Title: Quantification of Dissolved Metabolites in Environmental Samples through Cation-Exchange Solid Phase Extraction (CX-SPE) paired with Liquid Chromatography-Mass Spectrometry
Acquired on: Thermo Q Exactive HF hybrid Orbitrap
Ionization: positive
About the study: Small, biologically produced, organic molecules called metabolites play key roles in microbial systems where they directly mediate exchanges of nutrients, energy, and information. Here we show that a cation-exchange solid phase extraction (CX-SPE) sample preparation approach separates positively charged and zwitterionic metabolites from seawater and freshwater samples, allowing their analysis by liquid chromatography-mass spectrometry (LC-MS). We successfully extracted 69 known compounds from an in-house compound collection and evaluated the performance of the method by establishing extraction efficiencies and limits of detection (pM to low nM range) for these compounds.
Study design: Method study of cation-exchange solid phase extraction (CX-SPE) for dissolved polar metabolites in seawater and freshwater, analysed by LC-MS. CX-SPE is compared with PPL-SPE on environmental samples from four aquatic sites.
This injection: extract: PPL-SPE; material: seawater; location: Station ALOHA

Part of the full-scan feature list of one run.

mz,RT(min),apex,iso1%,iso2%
265.118,8.73,3.4e4,-,-
467.147,8.73,3.1e4,-,-
107.071,8.73,2.6e4,-,-
315.301,8.73,2.2e4,-,-
150.113,8.73,2.0e4,-,-
358.162,8.73,1.9e4,-,-
372.961,8.73,1.8e4,-,-
123.041,8.75,1.7e5,-,-
164.007,8.75,6.7e4,-,-
656.254,8.75,6.0e4,-,-
139.018,8.75,4.7e4,-,-
245.079,8.75,3.8e4,-,-
267.134,8.75,3.2e4,-,-
476.226,8.75,3.1e4,-,-
145.076,8.75,2.2e4,-,-
174.039,8.75,2.1e4,-,-
233.915,8.75,1.9e4,-,-
414.175,8.75,1.8e4,-,-
185.129,8.75,1.7e4,-,-
105.045,8.76,1.2e5,-,-
212.033,8.76,9.9e4,-,-
447.159,8.76,8.9e4,-,-
139.073,8.76,5.4e4,-,-
193.010,8.76,3.8e4,-,-
216.067,8.76,2.7e4,-,-
125.038,8.76,2.6e4,-,-
143.118,8.76,2.3e4,-,-
67.030,8.76,2.0e4,-,-
268.117,8.76,1.9e4,-,-
379.173,8.76,1.8e4,-,-
103.087,8.78,1.4e5,-,-
166.975,8.78,5.7e4,-,-
251.055,8.78,5.4e4,-,-
458.025,8.78,4.1e4,-,-
340.123,8.78,3.5e4,-,-
388.124,8.78,2.2e4,-,-
184.108,8.78,2.0e4,-,-
124.041,8.78,1.8e4,-,-
162.009,8.79,1.4e5,-,-
105.074,8.79,7.8e4,-,-
265.138,8.79,5.2e4,-,-
445.667,8.79,3.4e4,-,-
154.086,8.79,2.4e4,-,-
104.107,8.79,2.1e4,-,-
213.160,8.79,2.0e4,-,-
279.134,8.79,1.8e4,-,-
225.123,8.79,1.8e4,-,-
333.169,8.81,1.6e5,14,-
62.982,8.81,1.4e5,-,-
193.095,8.81,8.4e4,-,-
256.059,8.81,4.1e4,-,-
678.997,8.81,3.7e4,-,-
251.223,8.81,2.9e4,-,-
140.118,8.81,2.6e4,-,-
261.145,8.81,2.6e4,-,-
512.504,8.81,2.3e4,-,-
448.164,8.81,2.1e4,-,-
278.903,8.81,2.0e4,-,-
680.995,8.81,2.0e4,-,-
284.150,8.81,1.9e4,-,-
431.014,8.82,9.3e4,-,-
252.049,8.82,6.1e4,-,-
461.139,8.82,5.3e4,-,-
370.963,8.82,3.6e4,-,-
181.033,8.82,3.5e4,-,-
285.095,8.82,2.6e4,-,-
496.220,8.82,1.8e4,-,-
89.060,8.82,1.8e4,-,-
180.102,8.84,9.3e4,-,-
179.035,8.84,7.3e4,-,-
287.110,8.84,3.3e4,-,-
148.097,8.84,3.2e4,-,-
178.058,8.84,3.2e4,-,-
406.203,8.84,2.9e4,-,-
282.170,8.84,2.5e4,-,-
227.421,8.84,2.3e4,-,-
316.188,8.84,2.0e4,-,-
98.061,8.84,1.9e4,-,-
108.081,8.86,1.9e4,-,-
339.621,8.87,1.1e5,-,-
145.986,8.87,3.4e4,-,-
397.974,8.87,2.6e4,-,-
238.108,8.87,2.6e4,-,-
279.159,8.87,2.1e4,-,-
232.062,8.87,2.1e4,-,-
397.398,8.87,1.9e4,-,-
143.118,8.87,1.9e4,-,-
382.201,8.87,1.8e4,-,-
126.086,8.87,1.8e4,-,-
466.991,8.89,3.6e4,-,-
131.126,8.89,2.9e4,-,-
160.108,8.89,2.1e4,-,-
550.710,8.89,1.8e4,-,-
166.086,8.90,8.9e4,-,-
256.118,8.90,5.9e4,-,-
464.993,8.90,4.0e4,-,-
474.145,8.90,3.0e4,-,-
140.057,8.90,2.9e4,-,-
521.217,8.90,2.9e4,-,-
275.104,8.90,2.7e4,-,-
175.098,8.90,2.4e4,-,-
208.170,8.90,2.1e4,-,-
295.129,8.90,2.0e4,-,-
68.050,8.90,1.8e4,-,-
298.176,8.90,1.7e4,-,-
224.092,8.92,3.6e4,-,-
352.047,8.92,2.4e4,-,-
141.051,8.92,2.3e4,-,-
225.087,8.92,2.0e4,-,-
358.149,8.92,1.7e4,-,-
90.056,8.93,2.5e4,-,-
266.102,8.93,2.0e4,-,-
240.123,8.95,2.6e4,-,-
198.076,8.95,2.3e4,-,-
153.074,8.95,2.1e4,-,-
680.995,8.95,1.9e4,-,-
128.071,8.95,1.8e4,-,-
156.102,8.95,1.7e4,-,-
503.124,8.96,1.1e5,-,-
154.050,8.96,5.6e4,-,-
123.081,8.96,2.9e4,-,-
245.096,8.96,2.6e4,-,-
228.159,8.96,2.0e4,-,-
91.042,8.96,1.9e4,-,-
239.102,8.96,1.9e4,-,-
475.143,8.96,1.7e4,-,-
505.121,8.98,5.7e4,-,-
299.124,8.98,2.1e4,-,-
237.087,8.98,2.0e4,-,-
236.092,8.98,1.9e4,-,-
208.133,8.98,1.8e4,-,-
120.056,8.98,1.8e4,-,-
207.124,8.98,1.7e4,-,-
310.129,8.98,1.7e4,-,-
563.079,9.00,3.4e4,-,-
140.959,9.00,2.9e4,-,-
421.048,9.00,2.7e4,-,-
170.118,9.00,2.4e4,-,-
353.207,9.00,2.0e4,-,-
296.149,9.00,2.0e4,-,-
368.601,9.01,3.6e4,-,-
328.139,9.01,2.3e4,-,-
354.051,9.01,2.3e4,-,-
426.559,9.01,2.0e4,-,-
561.082,9.04,5.4e4,-,-
96.922,9.04,2.9e4,-,-
252.123,9.04,2.3e4,-,-
97.065,9.04,1.7e4,-,-
427.558,9.06,2.6e4,-,-
283.129,9.06,2.5e4,-,-
220.133,9.06,2.4e4,-,-
143.154,9.06,2.2e4,-,-
469.704,9.06,1.8e4,-,-
284.134,9.07,1.1e5,-,-
289.089,9.07,3.5e4,-,-
133.064,9.07,3.4e4,-,-
504.124,9.07,3.1e4,-,-
281.113,9.07,2.9e4,-,-
398.579,9.07,2.7e4,-,-
621.037,9.07,2.5e4,-,-
525.867,9.07,2.5e4,-,-
467.909,9.07,2.3e4,-,-
619.040,9.07,2.2e4,-,-
226.144,9.07,2.0e4,-,-
245.121,9.07,1.9e4,-,-
456.537,9.07,1.8e4,-,-
307.129,9.09,4.0e4,-,-
397.580,9.09,3.0e4,-,-
168.066,9.09,2.2e4,-,-
107.086,9.09,2.0e4,-,-
428.192,9.11,2.1e4,-,-
412.160,9.11,1.9e4,-,-
267.107,9.11,1.9e4,-,-
407.953,9.12,4.2e4,-,-
163.075,9.12,3.0e4,-,-
255.021,9.12,2.2e4,-,-
105.070,9.12,2.0e4,-,-
411.947,9.12,1.9e4,-,-
150.113,9.12,1.8e4,-,-
224.128,9.14,1.3e5,-,-
293.039,9.14,2.6e4,-,-
67.030,9.14,2.0e4,-,-
141.007,9.14,1.7e4,-,-
61.068,9.15,3.0e4,-,-
154.094,9.17,3.1e4,-,-
161.096,9.17,2.3e4,-,-
372.165,9.17,2.3e4,-,-
326.160,9.17,2.3e4,-,-
401.248,9.17,2.1e4,-,-
138.907,9.17,2.1e4,-,-
379.172,9.17,1.9e4,-,-
368.170,9.17,1.9e4,-,-
680.480,9.17,1.8e4,-,-
349.994,9.18,9.3e4,-,-
269.035,9.18,2.9e4,-,-
308.010,9.18,2.8e4,-,-
410.182,9.18,2.5e4,-,-
358.149,9.18,2.5e4,-,-
414.176,9.18,2.4e4,-,-
154.087,9.18,2.3e4,-,-
